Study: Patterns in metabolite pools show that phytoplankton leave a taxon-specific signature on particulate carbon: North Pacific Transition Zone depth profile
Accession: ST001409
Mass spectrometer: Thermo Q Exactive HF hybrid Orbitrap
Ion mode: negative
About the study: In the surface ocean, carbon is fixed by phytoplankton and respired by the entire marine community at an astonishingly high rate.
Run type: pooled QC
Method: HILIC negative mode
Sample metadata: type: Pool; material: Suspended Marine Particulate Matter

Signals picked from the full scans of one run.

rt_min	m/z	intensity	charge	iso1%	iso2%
1.42	60.974	1.6e5	-	-	-
1.42	61.011	1.5e5	-	-	-
1.42	132.056	1.4e5	-	-	-
1.42	160.911	1.3e5	-	-	-
1.42	101.023	1.1e5	-	-	-
1.43	60.974	1.8e5	-	-	-
1.45	123.055	1.7e5	-	-	-
1.45	158.008	1.3e5	-	-	-
1.45	184.007	1.2e5	-	-	-
1.45	115.003	7.2e4	-	-	-
1.46	428.838	2.1e5	-	-	-
1.46	60.977	1.7e5	-	-	-
1.48	104.042	7.1e4	-	-	-
1.49	251.096	2.0e5	-	-	-
1.51	560.877	1.8e5	-	-	-
1.51	322.244	1.6e5	-	-	-
1.51	105.935	1.1e5	-	-	-
1.51	112.985	9.1e4	-	-	-
1.52	247.171	3.3e5	-	-	-
1.52	61.027	3.1e5	-	-	-
1.52	311.169	1.6e5	-	-	-
1.52	421.170	1.2e5	-	-	-
1.54	61.018	3.8e5	-	-	-
1.54	278.144	2.1e5	-	-	-
1.54	101.023	1.7e5	-	-	-
1.54	165.041	1.2e5	-	-	-
1.55	338.240	3.3e5	-	-	-
1.55	289.182	3.1e5	-	-	-
1.55	289.145	1.8e5	-	-	-
1.57	199.170	4.5e5	-	-	-
1.57	331.192	3.9e5	-	-	-
1.57	347.187	2.0e5	-	-	-
1.57	336.224	1.8e5	-	-	-
1.57	281.249	1.5e5	-	-	-
1.57	102.055	1.5e5	-	-	-
1.57	187.054	1.5e5	-	-	-
1.57	291.198	1.1e5	-	-	-
1.57	119.034	7.9e4	-	-	-
1.58	107.035	4.2e5	-	-	-
1.58	91.029	3.6e5	-	-	-
1.58	81.045	2.2e5	-	-	-
1.58	124.051	1.8e5	-	-	-
1.58	352.219	1.4e5	-	-	-
1.58	99.019	1.3e5	-	-	-
1.60	185.154	2.2e5	-	-	-
1.60	337.239	1.9e5	-	-	-
1.60	346.873	1.4e5	-	-	-
1.62	247.134	4.1e5	-	-	-
1.62	263.129	2.2e5	-	-	-
1.62	401.089	1.9e5	-	-	-
1.62	370.229	1.9e5	-	-	-
1.62	96.976	1.4e5	-	-	-
1.63	233.119	3.2e5	-	-	-
1.63	212.835	1.1e5	-	-	-
1.63	336.328	1.0e5	-	-	-
1.65	354.234	3.8e5	-	-	-
1.65	349.203	3.7e5	-	-	-
1.65	61.003	2.8e5	-	-	-
1.65	206.043	2.8e5	-	-	-
1.65	227.549	2.2e5	-	-	-
1.65	187.134	1.4e5	-	-	-
1.65	239.060	1.1e5	-	-	-
1.65	160.911	1.0e5	-	-	-
1.65	130.930	9.2e4	-	-	-
1.66	249.114	1.7e5	-	-	-
1.66	214.081	8.2e4	-	-	-
1.68	382.266	2.9e5	-	-	-
1.68	72.992	1.1e5	-	-	-
1.69	107.035	3.6e5	-	-	-
1.69	221.118	3.6e5	-	-	-
1.69	173.118	3.2e5	-	-	-
1.69	61.027	3.2e5	-	-	-
1.69	365.198	2.6e5	-	-	-
1.69	132.056	1.9e5	-	-	-
1.69	171.132	1.2e5	-	-	-
1.71	194.043	4.0e5	-	-	-
1.71	221.082	1.8e5	-	-	-
1.71	61.005	1.3e5	-	-	-
1.72	117.928	1.0e5	-	-	-
1.72	268.072	1.0e5	-	-	-
1.72	199.134	9.5e4	-	-	-
1.74	177.092	1.9e5	-	-	-
1.74	125.899	1.8e5	-	-	-
1.74	100.039	1.4e5	-	-	-
1.74	167.053	1.3e5	-	-	-
1.75	207.103	4.3e5	-	-	-
1.75	165.040	2.4e5	-	-	-
1.77	226.054	1.8e5	-	-	-
1.77	60.976	1.5e5	-	-	-
1.77	351.218	1.4e5	-	-	-
1.78	194.559	1.1e5	-	-	-
1.80	277.156	1.7e5	-	-	-
1.80	79.956	1.1e5	-	-	-
1.81	61.009	2.0e5	-	-	-
1.81	61.011	1.9e5	-	-	-
1.81	185.118	1.4e5	-	-	-
1.83	91.029	3.1e5	-	-	-
1.83	120.056	2.2e5	-	-	-
1.84	243.172	2.3e5	-	-	-
1.84	60.974	2.2e5	-	-	-
1.84	158.008	1.5e5	-	-	-
1.84	325.185	1.2e5	-	-	-
1.92	61.027	3.2e5	-	-	-
1.92	242.177	3.1e5	-	-	-
1.92	181.087	1.9e5	-	-	-
1.92	210.059	8.9e4	-	-	-
1.94	163.076	3.5e5	-	-	-
1.94	185.027	1.6e5	-	-	-
1.94	158.911	1.4e5	-	-	-
1.94	171.066	1.4e5	-	-	-
1.94	348.870	8.7e4	-	-	-
1.95	207.012	2.9e5	-	-	-
1.95	130.930	1.3e5	-	-	-
1.95	167.054	1.2e5	-	-	-
1.97	145.086	1.8e5	-	-	-
1.97	124.051	1.5e5	-	-	-
1.97	293.176	1.2e5	-	-	-
1.97	184.007	1.0e5	-	-	-
1.98	112.985	3.7e5	-	-	-
1.98	199.170	1.3e5	-	-	-
2.01	81.045	1.4e5	-	-	-
2.03	229.156	3.2e5	-	-	-
2.04	61.018	3.8e5	-	-	-
2.04	116.906	2.0e5	-	-	-
2.04	118.903	1.9e5	-	-	-
2.04	428.838	1.6e5	-	-	-
2.04	336.329	1.4e5	-	-	-
2.04	79.956	1.1e5	-	-	-
2.04	105.935	7.9e4	-	-	-
2.06	60.957	3.0e5	-	-	-
2.06	60.974	2.1e5	-	-	-
2.09	227.546	2.2e5	-	-	-
2.09	214.833	1.8e5	-	-	-
2.09	154.087	1.6e5	-	-	-
2.09	199.007	1.6e5	-	-	-
2.09	311.169	1.4e5	-	-	-
2.09	101.023	1.4e5	-	-	-
2.09	102.055	1.3e5	-	-	-
2.10	137.024	2.5e5	-	-	-
2.10	281.249	1.1e5	-	-	-
2.12	129.055	2.0e5	-	-	-
2.12	60.979	1.9e5	-	-	-
2.13	180.033	2.9e5	-	-	-
2.15	183.102	2.2e5	-	-	-
2.16	238.109	1.7e5	-	-	-
2.16	130.930	9.7e4	-	-	-
2.16	160.911	9.3e4	-	-	-
2.18	61.027	3.4e5	-	-	-
2.18	428.838	1.7e5	-	-	-
2.20	171.066	1.5e5	-	-	-
2.21	110.024	1.2e5	-	-	-
2.21	169.066	9.2e4	-	-	-
2.23	120.056	1.4e5	-	-	-
2.23	88.003	1.2e5	-	-	-
2.23	82.960	1.2e5	-	-	-
2.23	137.060	1.2e5	-	-	-
2.23	212.835	1.1e5	-	-	-
2.23	151.039	1.1e5	-	-	-
2.24	125.060	1.5e5	-	-	-
2.26	93.000	4.8e5	-	-	-
2.26	131.071	3.8e5	-	-	-
2.26	92.021	2.3e5	-	-	-
2.26	99.044	2.0e5	-	-	-
2.26	187.061	1.3e5	-	-	-
2.26	112.985	7.6e4	-	-	-
2.27	139.006	4.3e5	-	-	-
2.27	100.960	4.0e5	-	-	-
2.27	135.044	3.5e5	-	-	-
2.27	193.087	1.9e5	-	-	-
2.27	181.087	1.8e5	-	-	-
2.27	107.049	1.4e5	-	-	-
2.27	81.045	1.2e5	-	-	-
2.29	143.071	2.9e5	-	-	-
2.29	169.087	2.8e5	-	-	-
2.29	173.118	2.5e5	-	-	-
2.29	157.086	2.3e5	-	-	-
2.29	158.911	1.2e5	-	-	-
2.29	91.039	1.1e5	-	-	-
2.30	169.008	3.2e5	-	-	-
2.30	235.109	2.3e5	-	-	-
2.30	293.151	2.1e5	-	-	-
2.30	167.087	2.1e5	-	-	-
2.32	201.124	2.7e5	-	-	-
2.32	157.050	1.9e5	-	-	-
2.32	61.009	1.9e5	-	-	-
2.33	204.124	3.7e5	-	-	-
2.33	101.035	2.6e5	-	-	-
2.33	117.928	1.3e5	-	-	-
2.33	226.108	1.3e5	-	-	-
2.33	170.082	9.8e4	-	-	-
2.33	118.903	9.7e4	-	-	-
2.35	60.957	3.2e5	-	-	-
2.35	132.056	2.1e5	-	-	-
2.37	227.541	2.5e5	-	-	-
2.37	123.055	1.5e5	-	-	-
2.38	213.073	1.1e5	-	-	-
2.40	143.034	2.0e5	-	-	-
2.40	60.979	1.5e5	-	-	-
2.40	138.019	1.1e5	-	-	-
2.43	227.538	1.8e5	-	-	-
